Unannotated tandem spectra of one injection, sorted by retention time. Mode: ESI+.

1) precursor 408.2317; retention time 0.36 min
85.0571=4  100.0829=100  101.0863=7  114.1004=63  115.1037=6  146.0938=17  160.1112=6  260.1714=10  408.2314=28

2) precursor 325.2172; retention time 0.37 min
84.0494=19  86.0653=42  87.0692=2  91.0237=100  92.0266=7  112.0477=3  148.0883=4  233.1489=84  234.1525=10  325.2169=7

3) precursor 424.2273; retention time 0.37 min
100.0827=28  114.1003=71  162.0912=83  176.1080=34  240.0143=11  266.0316=100  276.1662=23  351.0008=34  422.2481=20  424.2273=63

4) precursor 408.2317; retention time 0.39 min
85.0576=5  100.0830=59  101.0865=4  114.1004=100  115.1040=8  146.0942=10  160.1104=7  260.1724=10  408.2310=22

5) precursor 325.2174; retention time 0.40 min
84.0487=28  86.0650=54  91.0236=100  92.0265=10  122.0706=4  149.0958=5  233.1487=92  234.1530=11  323.1947=6  325.2220=10

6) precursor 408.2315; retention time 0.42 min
100.0830=100  101.0856=9  114.1003=80  121.0366=5  137.0208=3  146.0940=13  152.9500=3  160.1111=4  260.1729=5  408.2315=28

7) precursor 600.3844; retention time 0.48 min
100.0826=14  146.0946=6  156.1161=100  157.1202=6  183.1412=4  210.1326=3  272.1371=20  273.1394=3  300.1330=13  301.2373=15

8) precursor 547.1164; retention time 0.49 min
248.0178=6  376.1130=9  377.0160=6  418.1227=47  419.1267=10  420.1218=4  503.1247=23  504.1277=7  505.1225=4  547.1155=100

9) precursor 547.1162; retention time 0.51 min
248.0204=6  319.0064=3  376.1107=10  377.0148=6  418.1230=53  419.1268=13  420.1262=3  503.1247=24  504.1281=8  547.1161=100

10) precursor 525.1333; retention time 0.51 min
125.0697=18  153.0681=15  166.0102=30  171.0796=7  171.9849=34  184.0224=100  185.0264=12  189.9975=8  337.0212=10  355.0318=29

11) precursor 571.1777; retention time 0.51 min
153.0703=4  166.0095=25  171.9855=5  184.0226=100  185.0260=11  186.0201=6  189.9976=11  212.0561=88  213.0579=12  214.0520=4

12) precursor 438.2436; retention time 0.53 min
97.0350=9  102.0255=9  114.1003=55  121.0380=35  131.0232=12  163.0529=11  176.1075=99  177.1100=11  364.1679=9  438.2430=100

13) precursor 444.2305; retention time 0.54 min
85.0565=4  100.0834=22  114.1000=100  115.1040=7  166.0106=13  184.0229=36  185.0259=6  303.1087=89  304.1113=15  444.2270=11

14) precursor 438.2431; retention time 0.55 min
97.0346=9  102.0269=8  114.1005=70  121.0383=37  131.0240=12  163.0528=14  176.1075=98  177.1114=12  364.1676=9  438.2429=100

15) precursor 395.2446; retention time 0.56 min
100.0831=61  141.0279=100  142.0302=8  168.0778=41  196.0749=17  200.1452=13  228.1422=10  250.1270=50  268.1382=30  395.2427=11

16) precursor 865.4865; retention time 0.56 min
114.1008=10  303.1089=47  304.1120=8  444.2300=100  445.2329=28  446.2374=4

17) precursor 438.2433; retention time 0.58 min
97.0356=7  102.0252=7  114.1005=70  121.0384=30  131.0236=11  163.0520=11  176.1073=100  177.1109=10  364.1687=7  438.2426=91

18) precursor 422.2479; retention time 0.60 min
85.0572=2  100.0829=23  114.1003=100  115.1037=9  160.1109=5  422.2479=17

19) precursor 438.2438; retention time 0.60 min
100.0837=12  114.1004=100  115.1036=7  121.0382=20  131.0235=7  160.1094=6  163.0533=4  176.1084=39  436.2641=16  438.2424=41

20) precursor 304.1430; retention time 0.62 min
83.0185=5  91.0238=15  113.0207=12  144.0574=15  155.0257=7  159.0586=6  172.0543=14  187.0553=9  204.0833=100  205.0872=11

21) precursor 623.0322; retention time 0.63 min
393.9631=19  413.9707=12  415.9666=12  455.9822=16  475.9897=18  477.9859=31  540.0040=87  541.0063=10  558.0150=28  623.0319=100

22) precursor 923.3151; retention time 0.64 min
100.0831=100  101.0861=7  140.0274=4  184.0227=6  345.2295=3  887.3372=17  888.3392=7  889.3340=9  890.3373=3  923.3143=35

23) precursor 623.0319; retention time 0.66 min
331.9439=10  393.9634=19  413.9709=12  415.9663=11  455.9823=17  475.9887=18  477.9856=30  540.0041=82  558.0150=27  623.0320=100

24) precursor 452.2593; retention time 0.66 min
97.0366=8  102.0258=7  114.1007=48  115.1036=7  121.0382=7  135.0554=16  176.1074=100  177.0701=9  378.1859=7  452.2586=86

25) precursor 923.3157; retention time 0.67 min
85.0576=3  100.0828=100  101.0856=9  184.0233=6  879.3250=3  887.3403=15  888.3432=10  889.3369=9  890.3317=6  923.3136=42

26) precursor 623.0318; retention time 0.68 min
331.9435=11  393.9637=21  413.9708=13  415.9666=13  455.9824=18  475.9896=20  477.9854=34  540.0035=89  558.0145=29  623.0317=100

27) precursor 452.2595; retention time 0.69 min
102.0266=7  114.1002=47  115.1035=9  121.0391=14  135.0566=20  176.1076=95  177.0704=8  177.1114=13  378.1862=8  452.2597=100

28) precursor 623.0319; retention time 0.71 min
331.9436=10  393.9630=18  413.9697=11  415.9663=11  455.9829=16  475.9896=18  477.9852=32  540.0038=85  558.0154=29  623.0313=100

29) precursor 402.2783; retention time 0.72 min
114.1004=100  115.1041=7  115.9322=10  133.9453=8  160.1113=9  400.2695=3  402.2776=16

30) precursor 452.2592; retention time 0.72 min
102.0249=8  103.0258=9  114.1002=52  131.0233=10  135.0554=18  176.1078=100  177.0692=15  177.1101=10  378.1846=9  452.2582=89

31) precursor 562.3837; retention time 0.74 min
100.0831=9  114.1004=100  115.1033=8  131.0237=18  230.1378=13  258.1348=13  389.2725=5  403.2522=47  404.2551=13  417.2687=16

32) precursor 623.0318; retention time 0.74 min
331.9440=10  393.9641=18  413.9702=12  415.9662=10  455.9831=16  475.9891=18  477.9855=31  540.0037=84  558.0156=27  623.0317=100

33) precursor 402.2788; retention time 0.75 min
72.9039=3  114.1003=100  115.1038=9  115.9320=12  133.9439=9  160.1113=13  373.9564=2  400.2766=2  402.2783=16

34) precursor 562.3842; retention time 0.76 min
100.0829=10  114.1003=100  115.1036=8  131.0235=16  189.0350=13  230.1376=11  258.1351=10  403.2518=38  404.2558=12  417.2674=13

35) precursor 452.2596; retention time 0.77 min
97.0357=4  103.0254=19  114.1003=81  115.1043=7  129.0669=5  131.0242=14  176.1077=39  177.1122=3  378.1826=4  452.2592=100

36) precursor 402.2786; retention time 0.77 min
100.0823=3  114.1004=100  115.1048=8  115.9324=25  133.9448=10  160.1099=11  353.9494=3  373.9549=5  400.2743=6  402.2774=17

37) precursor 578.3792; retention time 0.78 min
100.0825=11  114.1003=4  131.0242=32  230.1380=21  231.1390=5  258.1344=20  330.1590=4  403.2521=100  404.2552=32  405.2578=6

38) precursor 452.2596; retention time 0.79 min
97.0348=6  103.0251=24  104.0287=3  114.1000=92  115.1036=9  129.0659=4  131.0246=14  176.1075=45  177.1107=3  452.2594=100

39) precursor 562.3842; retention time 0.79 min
100.0828=11  114.1003=100  115.1031=7  131.0235=16  189.0358=9  230.1378=12  258.1327=14  403.2518=44  404.2551=12  417.2692=13

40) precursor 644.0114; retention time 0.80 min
100.0822=18  114.0279=100  182.0059=27  200.0181=34  210.1298=36  214.0902=63  341.1966=72  346.1778=14  381.0467=14  644.0120=17

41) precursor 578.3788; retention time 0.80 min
100.0832=15  131.0239=30  176.1083=4  230.1377=22  231.1412=4  258.1342=22  259.1369=5  403.2524=100  404.2569=26  405.2551=4

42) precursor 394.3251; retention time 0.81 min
93.0396=3  142.1350=97  143.1375=10  148.9976=5  168.1521=4  208.1489=4  240.1831=4  362.2954=10  363.2917=3  394.3246=100

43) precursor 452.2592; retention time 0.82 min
97.0350=4  103.0254=16  114.1003=100  115.1036=7  131.0242=12  160.1112=5  176.1076=34  378.1834=3  450.2800=6  452.2589=73

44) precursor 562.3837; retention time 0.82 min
100.0834=9  114.1001=100  115.1033=5  131.0234=13  189.0353=13  230.1374=11  258.1355=11  403.2518=43  404.2557=10  417.2693=11

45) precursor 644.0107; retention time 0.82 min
100.0834=15  114.0274=100  200.0176=24  210.1306=24  214.0896=71  341.1975=69  342.1974=20  346.1781=17  602.0247=14  644.0087=34

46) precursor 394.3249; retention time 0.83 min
142.1352=100  143.1379=10  148.9984=9  168.1526=10  208.1538=5  240.1796=3  362.2947=19  363.3053=7  392.2767=5  394.3235=95

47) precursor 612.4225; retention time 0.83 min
84.9974=31  100.0829=42  156.1163=30  157.0635=38  185.0607=54  210.1319=10  214.0349=11  284.1720=11  312.1696=100  313.1723=19

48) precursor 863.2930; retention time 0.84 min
100.0829=100  101.0860=7  184.0227=5  337.0208=3  561.0689=3  827.3154=31  828.3205=14  829.3118=11  830.3161=5  863.2916=24

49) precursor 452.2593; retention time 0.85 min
103.0255=18  114.1006=100  115.1039=9  131.0235=10  160.1123=6  176.1072=37  177.1127=4  324.1737=4  450.2829=6  452.2574=82

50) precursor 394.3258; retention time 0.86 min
100.0839=3  142.1351=100  143.1380=14  148.9992=9  151.0882=4  168.1541=6  175.1316=4  208.1529=4  362.2977=8  394.3237=89

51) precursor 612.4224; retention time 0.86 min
84.9962=34  100.0826=47  156.1161=48  157.0625=33  159.0442=21  185.0606=38  286.1544=22  312.1690=100  313.1725=19  314.1502=55

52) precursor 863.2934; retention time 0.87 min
100.0829=100  101.0865=6  184.0221=5  525.0875=4  561.0682=4  827.3152=26  828.3178=11  829.3184=13  830.3216=5  863.2921=25

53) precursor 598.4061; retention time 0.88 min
84.9970=58  100.0826=46  156.1149=28  157.0638=48  185.0608=100  210.1322=14  298.1531=88  312.1688=88  313.1738=15  374.1319=43

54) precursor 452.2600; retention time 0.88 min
100.0820=10  103.0248=12  114.1004=100  115.1034=11  166.0098=15  176.1088=23  184.0218=29  185.0277=6  450.2802=10  452.2589=41

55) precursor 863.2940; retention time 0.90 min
100.0830=100  101.0866=5  184.0231=6  285.2073=4  563.0658=4  827.3190=28  828.3188=14  829.3154=14  830.3204=4  863.2939=26

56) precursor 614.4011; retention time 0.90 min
84.9976=26  100.0828=100  156.1160=47  157.0648=16  159.0430=36  185.0604=34  286.1511=28  312.1689=74  313.1728=16  314.1493=75

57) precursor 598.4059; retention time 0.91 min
84.9967=61  100.0830=30  156.1169=40  157.0629=54  185.0606=79  210.1307=35  298.1534=100  312.1695=63  374.1318=100  375.1352=18

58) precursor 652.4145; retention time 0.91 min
210.1307=15  225.0567=17  241.0528=16  338.1480=17  352.1630=15  368.1596=24  465.2524=25  586.3472=23  650.4004=51  652.4161=100

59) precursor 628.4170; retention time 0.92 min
73.0311=8  100.0829=63  100.9944=24  156.1154=44  173.0600=38  201.0573=20  210.1306=22  326.1494=11  328.1653=100  329.1681=16

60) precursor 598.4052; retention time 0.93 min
84.9971=63  100.0826=66  156.1156=62  157.0629=53  185.0607=100  210.1292=38  298.1519=98  300.1674=47  312.1696=91  374.1312=66

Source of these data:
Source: Moorena bouillonii
Instrument: impact HD
Setting: Palmyra Atoll
Material: cyanobacterial biomass
Shrimp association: shrimp
Extract: dichloromethane-methanol (2:1)
Latitude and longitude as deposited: 5.90 N, 162.12 W
Project: Moorena bouillonii extracts
